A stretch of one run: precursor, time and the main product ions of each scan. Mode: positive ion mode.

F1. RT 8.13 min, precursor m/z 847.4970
184.0728 100

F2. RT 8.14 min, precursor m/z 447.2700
81.0714 4
83.0855 9
97.1039 5
111.1194 5
121.1022 12
123.1151 4
135.1163 7
137.0012 38
155.0092 46
157.1040 6
159.1183 7
173.1331 6
193.0285 12
211.0335 6
211.0430 6
237.2216 48
265.0443 5
311.2580 100
312.2614 19
313.2732 11
317.2721 28
381.2321 6
393.3561 9
394.3583 5
411.3600 19
413.1156 5
429.3727 16
430.3739 4

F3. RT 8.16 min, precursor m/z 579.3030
133.0884 1
155.0117 3
230.9937 4
249.0043 3
265.2522 1
339.2899 4
341.0517 4
353.2664 100
354.2693 21
355.2722 2
395.2708 1
539.3697 2
561.2699 3

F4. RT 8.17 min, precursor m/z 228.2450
57.0702 21
67.0537 19
74.0631 25
88.0771 100
95.0884 39
97.0625 20
101.9706 23
102.0745 22
102.0901 68
109.1012 20
111.1183 18
112.0491 27
116.1110 30
125.0954 44
135.0784 20
139.1137 21
143.9890 29
144.1370 22
157.0827 18
159.0934 29
163.0383 18
165.0701 27
171.1025 23
171.1179 18
195.0750 22
211.1573 43
212.0630 31
212.1697 26

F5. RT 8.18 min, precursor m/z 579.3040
149.0212 1
230.9932 3
249.0052 4
339.2890 1
341.0520 4
353.2667 100
353.3147 1
354.2698 24
355.2718 4
539.3681 2
561.2626 1

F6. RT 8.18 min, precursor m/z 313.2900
55.0510 7
57.0713 18
67.0559 9
69.0687 11
71.0852 100
72.0895 8
81.0702 33
83.0867 32
85.1019 65
86.1045 7
89.0591 10
91.0563 17
95.0855 66
96.0872 7
97.1006 22
103.0778 8
109.1010 53
111.1159 15
123.1142 8
123.1226 6
125.1357 7
137.1323 16
149.0246 17
181.1223 7
187.1107 8
239.2365 34
257.2496 73
268.2625 9

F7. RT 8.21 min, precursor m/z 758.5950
184.0738 100
185.0773 6

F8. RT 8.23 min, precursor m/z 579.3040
89.0604 1
230.9938 3
249.0029 3
313.2723 2
341.0519 4
353.2664 100
354.2695 21
355.2727 3
395.2803 1
481.3122 1
539.2670 1
539.3707 3
540.3794 1
561.2733 2
562.2725 1
563.3934 2

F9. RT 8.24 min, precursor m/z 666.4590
184.0746 100
184.1108 1
185.0778 6

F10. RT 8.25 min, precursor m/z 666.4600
184.0738 100
184.1119 1
185.0772 7

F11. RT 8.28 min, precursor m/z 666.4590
184.0741 100
185.0772 7

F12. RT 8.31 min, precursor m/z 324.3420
81.0699 54
109.1008 35
123.1198 32
141.0890 22
182.0368 33
184.1726 24
228.2331 23
228.9729 31
282.2244 30
282.3144 21
284.2398 22
284.2971 100
285.1013 73
285.1789 24
285.2107 23

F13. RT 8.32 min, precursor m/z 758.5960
184.0735 100
185.0782 8
186.0793 1

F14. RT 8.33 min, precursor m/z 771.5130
184.0735 100
185.0794 4
416.1518 5
587.4070 5
593.4359 8
593.4703 5
594.4538 5
595.4510 5
609.4490 6
630.5538 5
631.5355 5
755.5855 5
756.5522 34
757.5481 8
757.5839 5

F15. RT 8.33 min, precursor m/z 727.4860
184.0757 92
686.4175 100

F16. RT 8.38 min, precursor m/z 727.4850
184.0732 100
472.1701 47
643.4103 38
689.3689 44

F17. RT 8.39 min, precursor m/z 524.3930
86.0958 2
95.0855 1
104.1078 68
105.1087 3
184.0747 100
185.0779 6
186.0808 2
258.1124 3
341.3104 1
482.3330 2
506.3601 34
507.3669 10
508.3650 1

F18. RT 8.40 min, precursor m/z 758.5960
184.0739 100
185.0776 6
719.3463 1

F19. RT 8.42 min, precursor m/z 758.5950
184.0739 100
185.0769 6
186.0742 1
719.3384 2

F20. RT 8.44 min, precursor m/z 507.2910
89.0591 4
176.9927 34
177.9979 3
195.0028 100
239.2369 3
269.0398 9
313.2737 60
314.2751 9
335.2578 4
353.2687 11
367.3157 5
383.1192 3
384.1190 4
385.1115 6
415.2222 36
416.2282 5
424.1435 17
425.1460 12
426.1382 41
427.1450 3
428.1384 6
433.2319 9
467.3596 4
469.3294 4
489.2585 26
489.3578 4
490.2557 7

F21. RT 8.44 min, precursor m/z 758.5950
184.0737 100
185.0766 6
719.3311 2

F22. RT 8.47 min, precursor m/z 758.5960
184.0739 100
185.0772 7
719.3362 3
720.3279 1

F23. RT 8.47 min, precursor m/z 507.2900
133.0848 3
176.9935 29
195.0035 100
195.0252 5
196.0059 5
269.0383 10
302.1425 3
313.2733 42
314.2768 10
353.2675 11
367.3211 15
368.3235 3
383.1236 3
385.1120 8
415.1926 3
415.2209 26
416.2263 9
424.1492 17
425.1475 12
426.1412 28
427.1364 5
428.1422 4
433.2316 8
442.1520 3
444.1489 5
469.3308 3
489.2561 19
490.2629 7

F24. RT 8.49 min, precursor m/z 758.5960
184.0741 100
185.0780 6
186.0765 1
371.1653 1
719.3381 3
720.3347 1

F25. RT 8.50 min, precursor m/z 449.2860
81.0679 1
83.0891 1
89.0600 2
98.9755 1
102.0692 1
121.0626 1
136.9684 2
136.9994 6
155.0100 16
164.0287 1
193.0271 4
211.0381 7
212.0405 1
221.0858 1
276.0988 1
288.1504 1
299.2006 1
313.2740 24
314.2618 1
314.2768 4
330.0812 1
371.1637 100
409.1568 2
409.1727 2
411.2331 2
411.2513 7
417.3455 2
433.3055 1

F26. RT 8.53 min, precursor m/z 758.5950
184.0737 100
185.0772 7
371.1622 2
719.3365 4
720.3377 2

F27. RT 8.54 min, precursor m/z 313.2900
57.0699 15
57.0790 13
71.0869 30
81.0706 35
82.0732 9
83.0849 31
85.1025 58
91.0533 34
95.0847 100
97.1036 21
105.0701 10
109.1021 25
109.1110 11
113.1317 12
123.1175 45
137.1263 18
149.0231 43
187.1103 19
187.1628 10
239.2337 40
257.2425 24
257.2570 10
258.2518 20
268.2672 20
275.2177 10
285.1432 9
298.1443 17
304.9859 10

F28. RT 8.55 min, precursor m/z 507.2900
81.0693 6
109.1034 6
125.0944 5
176.9939 39
195.0044 100
269.0393 13
313.2737 57
314.2730 7
339.2867 30
353.2645 7
383.1195 27
385.1137 16
386.1107 7
415.2201 35
416.2315 6
424.1462 67
425.1473 42
426.1420 88
427.1461 22
428.1205 5
428.1427 9
433.2280 11
442.1607 5
443.1620 6
454.2376 6
489.2601 24
490.2526 6
491.4256 5

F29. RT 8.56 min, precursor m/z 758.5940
184.0740 100
185.0770 6
371.1606 2
371.1748 1
719.3383 4
720.3383 1

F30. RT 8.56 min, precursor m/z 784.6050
184.0739 100
185.0771 7
399.2146 1
483.3652 1
525.3679 3
587.4620 1
605.4816 1
607.4324 1
625.4385 2

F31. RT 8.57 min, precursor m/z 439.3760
81.0696 4
123.1163 3
135.1183 6
137.1336 15
149.1329 9
175.1525 6
177.1671 6
187.1486 5
189.1639 10
191.1841 4
201.1642 4
203.1796 12
219.1739 11
231.1758 6
273.1543 3
285.2154 4
287.2361 9
315.2270 8
338.3124 7
357.1490 18
393.3538 6
396.2982 4
403.3357 13
411.3504 4
421.3460 100
422.3378 12
422.3545 24
423.3569 7

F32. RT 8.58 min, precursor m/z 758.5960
184.0736 100
185.0772 6
719.3347 3

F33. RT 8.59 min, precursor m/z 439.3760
81.0730 7
95.0874 7
107.0859 5
109.1010 6
123.1165 9
135.1147 7
137.1322 21
147.1180 8
149.1307 6
175.1499 6
187.1465 6
189.1653 6
191.1753 10
203.1792 13
219.1761 20
231.1768 5
253.1886 5
265.1984 5
287.2377 7
315.2329 10
338.2987 6
357.1452 20
403.3365 29
404.3503 9
411.3584 12
421.3471 100
422.3474 34
423.3499 5

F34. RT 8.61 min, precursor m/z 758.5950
184.0739 100
185.0779 6
371.1611 1
719.3342 2

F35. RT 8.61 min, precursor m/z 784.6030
184.0741 100
185.0757 6
605.4725 2
607.4339 2
625.4317 1
625.4575 1
768.5265 1

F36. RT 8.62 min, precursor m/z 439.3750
105.0717 4
109.1008 4
135.0782 4
135.1155 13
137.1339 12
147.1206 5
149.1337 6
175.1498 10
189.1644 7
190.1614 4
191.1819 8
201.1638 7
203.1799 12
205.1996 5
219.1724 11
231.1732 7
253.1913 5
285.2184 5
287.2360 5
315.2300 8
338.3311 4
357.1476 17
393.3509 5
403.3344 18
411.3611 9
421.3457 100
422.3448 35
423.3531 8

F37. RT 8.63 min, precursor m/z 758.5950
184.0737 100
185.0771 6
186.0789 1
719.3359 2

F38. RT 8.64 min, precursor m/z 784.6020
184.0739 100
185.0773 5
453.2595 1
605.4783 1
625.4282 2
625.4575 3
626.4398 1
768.5360 1
769.4846 2

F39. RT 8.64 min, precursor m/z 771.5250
184.0739 29
185.0797 1
515.3676 1
517.4061 2
527.3660 2
541.3861 1
573.4888 1
591.4438 6
592.4449 4
595.4736 4
596.4842 1
607.4373 1
609.4521 100
610.4533 47
611.4570 12
612.4662 2
629.5495 1
651.4593 1
717.4779 1
735.4793 3
736.4911 2
753.4888 4
754.4940 2
754.5406 2
755.4946 1
756.5558 8
757.5542 2

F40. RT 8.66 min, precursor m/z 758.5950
184.0738 100
185.0770 5
719.3337 2

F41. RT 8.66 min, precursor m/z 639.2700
480.2131 5
501.2859 6
508.2418 4
517.2246 9
535.2327 38
536.2176 4
536.2431 12
552.2390 45
553.2390 16
561.2199 5
579.2244 43
580.2194 29
595.2526 22
596.2493 7
621.2348 100
622.2378 38
623.2498 12
623.4127 7

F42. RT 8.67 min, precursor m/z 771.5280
184.0738 20
495.3436 1
517.4055 4
518.4039 2
525.3453 1
527.3708 1
535.4158 2
539.3816 1
553.3854 1
591.4385 6
592.4468 3
595.4587 2
609.4509 100
610.4543 48
611.4567 13
612.4760 1
621.4451 1
699.4542 1
717.4626 1
718.4760 1
735.4602 1
735.4891 3
736.4766 2
753.4893 5
754.4958 3
754.5433 2
756.5568 6
757.5532 2

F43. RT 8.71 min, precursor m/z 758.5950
184.0740 100
185.0764 7
719.3484 1

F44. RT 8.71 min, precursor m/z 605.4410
175.1455 1
230.9935 3
249.0004 2
267.1978 1
277.2187 1
313.2744 2
341.0478 2
341.0645 1
349.2304 1
367.2600 2
379.2820 100
380.2839 22
381.2886 4
393.3140 1
421.3001 2
422.2851 2
467.3739 3
471.3054 2
507.3161 1
508.3922 1
517.3981 7
523.3972 1
535.4122 3
587.2836 6
587.4709 3
588.2856 1
591.4401 11

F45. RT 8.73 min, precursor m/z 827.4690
184.0738 2
425.2144 100
425.2740 2
426.2169 23
427.2190 4

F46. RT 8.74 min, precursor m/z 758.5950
184.0736 100
185.0768 6
425.2156 2

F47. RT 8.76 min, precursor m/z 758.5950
184.0736 100
185.0775 7
186.0795 1
357.1472 1
425.2140 3

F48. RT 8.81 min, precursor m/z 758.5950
184.0735 100
185.0765 7
186.0792 1
719.3305 2

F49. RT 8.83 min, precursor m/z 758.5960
184.0737 100
185.0767 6
719.3341 1

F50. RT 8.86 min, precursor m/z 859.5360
184.0724 10
268.2621 2
283.0170 5
371.1658 5
372.3544 2
398.3909 2
441.2969 9
442.2879 2
489.2383 2
511.1978 7
511.2275 7
512.2178 5
513.2121 5
545.4308 3
601.5204 8
602.5234 6
603.4560 3
696.6484 4
697.6312 2
697.6575 3
703.3997 4
715.3931 2
777.5594 3
799.4135 3
842.5341 2
843.6561 5
844.5102 2
859.5238 100

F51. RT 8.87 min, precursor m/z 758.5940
184.0739 100
185.0767 6
186.0784 1

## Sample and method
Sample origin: Camellia sinensis
Study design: Interlaboratory comparison of untargeted mass spectrometry data on green tea samples. Tea samples were each analysed in triplicate to assess sources of variability between labs and instruments.
Sample: material: green tea
Title: Interlaboratory Comparison of Untargeted Mass Spectrometry Data Uncovers Underlying Causes for Variability
MassIVE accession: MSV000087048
